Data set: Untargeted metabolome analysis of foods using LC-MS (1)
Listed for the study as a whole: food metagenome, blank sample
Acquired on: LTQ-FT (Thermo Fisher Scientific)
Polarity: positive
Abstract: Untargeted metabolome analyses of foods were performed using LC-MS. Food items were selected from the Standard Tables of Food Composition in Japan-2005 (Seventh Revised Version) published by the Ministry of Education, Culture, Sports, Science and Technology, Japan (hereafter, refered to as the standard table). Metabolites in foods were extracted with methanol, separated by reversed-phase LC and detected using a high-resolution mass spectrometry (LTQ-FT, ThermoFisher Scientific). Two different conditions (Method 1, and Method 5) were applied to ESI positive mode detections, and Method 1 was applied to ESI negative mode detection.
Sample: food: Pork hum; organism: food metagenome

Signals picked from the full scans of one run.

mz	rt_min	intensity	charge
483.720	47.81	8.6e4	-
845.528	47.81	8.6e4	-
938.855	47.81	8.3e4	3
483.070	47.81	8.0e4	-
1129.401	47.81	7.8e4	-
520.713	47.81	7.8e4	-
518.088	47.81	7.6e4	-
1207.387	47.81	7.1e4	-
519.584	47.81	6.5e4	-
1052.841	47.81	6.2e4	-
1381.018	47.81	5.7e4	-
1004.890	47.84	1.8e5	3
1005.003	47.84	1.8e5	-
982.064	47.84	1.7e5	1
1288.856	47.84	1.6e5	-
1005.335	47.84	1.5e5	-
910.645	47.84	1.4e5	-
1075.670	47.84	1.3e5	-
1314.487	47.84	1.3e5	3
1017.669	47.84	1.3e5	-
1289.629	47.84	1.2e5	2
1002.951	47.84	1.1e5	-
1289.199	47.84	1.1e5	-
813.465	47.84	9.8e4	-
1479.051	47.84	9.4e4	-
1289.055	47.84	9.3e4	-
1132.456	47.84	8.9e4	-
690.537	47.84	8.7e4	-
1226.996	47.84	6.7e4	-
424.951	47.84	5.5e4	-
1051.928	47.87	2.0e5	-
1132.843	47.87	1.8e5	-
1133.001	47.87	1.7e5	-
986.116	47.87	1.7e5	3
910.337	47.87	1.7e5	-
981.999	47.87	1.5e5	-
910.416	47.87	1.5e5	-
1314.364	47.87	1.3e5	3
845.600	47.87	1.1e5	-
904.805	47.87	1.1e5	-
1207.099	47.87	1.1e5	-
845.742	47.87	9.0e4	-
751.869	47.87	8.6e4	2
1133.301	47.87	6.1e4	-
1004.893	47.90	1.9e5	-
1132.922	47.90	1.6e5	-
1017.555	47.90	1.5e5	-
910.800	47.90	1.3e5	-
982.199	47.90	1.3e5	-
1076.211	47.90	1.3e5	-
1056.464	47.90	1.2e5	-
1125.867	47.90	1.1e5	-
1478.799	47.90	1.1e5	-
1308.431	47.90	1.0e5	-
1056.706	47.90	9.6e4	-
1289.345	47.90	9.2e4	-
845.672	47.90	8.5e4	-
1126.169	47.90	8.0e4	-
986.034	47.92	2.0e5	2
1183.139	47.92	1.8e5	-
1075.763	47.92	1.7e5	-
920.747	47.92	1.5e5	-
910.722	47.92	1.5e5	-
1124.044	47.92	1.4e5	-
1308.289	47.92	1.4e5	-
1145.003	47.92	1.3e5	-
1052.355	47.92	1.2e5	-
1052.196	47.92	1.2e5	-
1498.227	47.92	1.2e5	-
1144.877	47.92	1.1e5	-
1003.890	47.92	1.1e5	-
963.542	47.92	1.0e5	-
1183.633	47.92	9.7e4	-
1144.626	47.92	8.6e4	2
1308.006	47.92	7.7e4	-
1338.723	47.92	7.2e4	-
1284.625	47.92	6.3e4	-
1183.437	47.95	1.6e5	-
1308.144	47.95	1.3e5	-
1052.571	47.95	1.2e5	-
1123.918	47.95	1.2e5	-
1498.396	47.95	1.1e5	-
1052.640	47.95	9.7e4	-
999.265	47.95	8.4e4	-
1207.517	47.95	6.2e4	-
999.485	47.98	1.5e5	-
1137.573	47.98	1.5e5	1
1132.536	47.98	1.2e5	-
1127.543	47.98	1.1e5	-
1124.169	47.98	1.1e5	-
1498.563	47.98	1.1e5	-
1498.727	47.98	9.3e4	-
963.293	47.98	8.7e4	2
1227.162	47.98	8.3e4	-
1183.237	48.01	1.7e5	-
1133.075	48.01	1.5e5	-
1097.373	48.01	1.2e5	-
986.701	48.01	1.0e5	-
1204.180	48.01	1.0e5	-
1050.497	48.01	1.0e5	-
910.262	48.01	9.6e4	-
1131.874	48.01	8.7e4	-
1114.110	48.01	7.6e4	-
933.741	48.04	1.5e5	-
1075.928	48.04	1.5e5	-
866.412	48.04	1.4e5	-
1132.120	48.04	1.2e5	-
1057.845	48.04	1.1e5	-
1097.123	48.04	1.1e5	2
866.587	48.04	1.1e5	-
933.491	48.04	9.4e4	2
1131.459	48.04	8.6e4	-
1057.135	48.04	8.6e4	-
694.847	48.04	7.3e4	-
1021.794	48.04	7.3e4	-
1005.439	48.04	6.6e4	-
962.944	48.04	6.4e4	-
1203.677	48.06	1.5e5	-
1203.427	48.06	1.4e5	2
866.764	48.06	1.2e5	-
1130.745	48.06	9.1e4	-
835.433	48.06	7.6e4	-
940.993	48.06	7.2e4	2
1301.703	48.06	6.6e4	-
982.331	48.06	5.5e4	-
920.560	48.09	1.6e5	-
920.497	48.09	1.6e5	-
825.922	48.09	1.5e5	2
982.132	48.09	1.3e5	-
1132.824	48.09	1.1e5	-
1052.427	48.09	1.0e5	-
609.146	48.09	7.8e4	-
935.718	48.09	7.5e4	-
1096.869	48.09	7.2e4	-
637.826	48.12	1.6e5	-
1131.615	48.12	1.5e5	-
980.665	48.12	1.5e5	-
1031.558	48.12	1.4e5	-
1042.074	48.12	1.1e5	-
1058.025	48.12	1.0e5	-
1336.736	48.12	9.6e4	-
1039.684	48.12	9.3e4	-
795.877	48.12	7.6e4	-
1031.307	48.12	6.8e4	-
1190.515	48.15	1.6e5	-
1190.660	48.15	1.5e5	-
1169.645	48.15	1.5e5	-
1050.642	48.15	1.5e5	-
1190.374	48.15	1.1e5	-
1155.757	48.15	1.1e5	-
1041.825	48.15	1.1e5	-
1169.770	48.15	1.0e5	-
1041.953	48.15	1.0e5	-
1169.397	48.15	1.0e5	2
1300.702	48.15	9.2e4	-
935.918	48.15	8.2e4	-
1190.803	48.15	8.0e4	-
1212.895	48.15	8.0e4	-
1336.876	48.15	7.9e4	-
650.852	48.18	1.9e5	2
1051.853	48.18	1.6e5	-
920.811	48.18	1.3e5	-
1336.452	48.18	1.2e5	-
1050.928	48.18	1.0e5	-
1190.944	48.18	9.5e4	-
1131.223	48.18	9.2e4	-
1130.245	48.18	8.1e4	-
935.614	48.18	8.0e4	-
1032.060	48.18	7.8e4	-
1051.980	48.18	7.1e4	-
1004.656	48.18	6.4e4	-
998.525	48.21	1.6e5	-
1006.539	48.21	1.6e5	2
1130.494	48.21	1.3e5	-
980.730	48.21	1.2e5	-
865.133	48.21	1.1e5	3
1291.420	48.21	1.1e5	-
939.671	48.21	9.5e4	-
750.926	48.21	9.3e4	-
1131.302	48.21	9.3e4	-
926.405	48.21	7.8e4	-
1336.165	48.21	7.3e4	-
690.521	48.21	6.5e4	-
1130.368	48.23	1.5e5	-
1291.853	48.23	1.2e5	-
1050.696	48.23	1.1e5	-
1291.705	48.23	1.1e5	-
1336.597	48.23	1.1e5	-
1336.309	48.23	9.0e4	-
1337.025	48.23	8.0e4	-
1007.541	48.23	7.8e4	-
1130.118	48.23	7.2e4	-
1118.863	48.23	7.0e4	-
480.489	48.23	6.7e4	-
987.030	48.23	5.7e4	-
562.070	48.26	1.8e5	-
1169.521	48.26	1.8e5	-
517.715	48.26	1.7e5	-
1205.672	48.26	1.4e5	-
1050.779	48.26	1.4e5	-
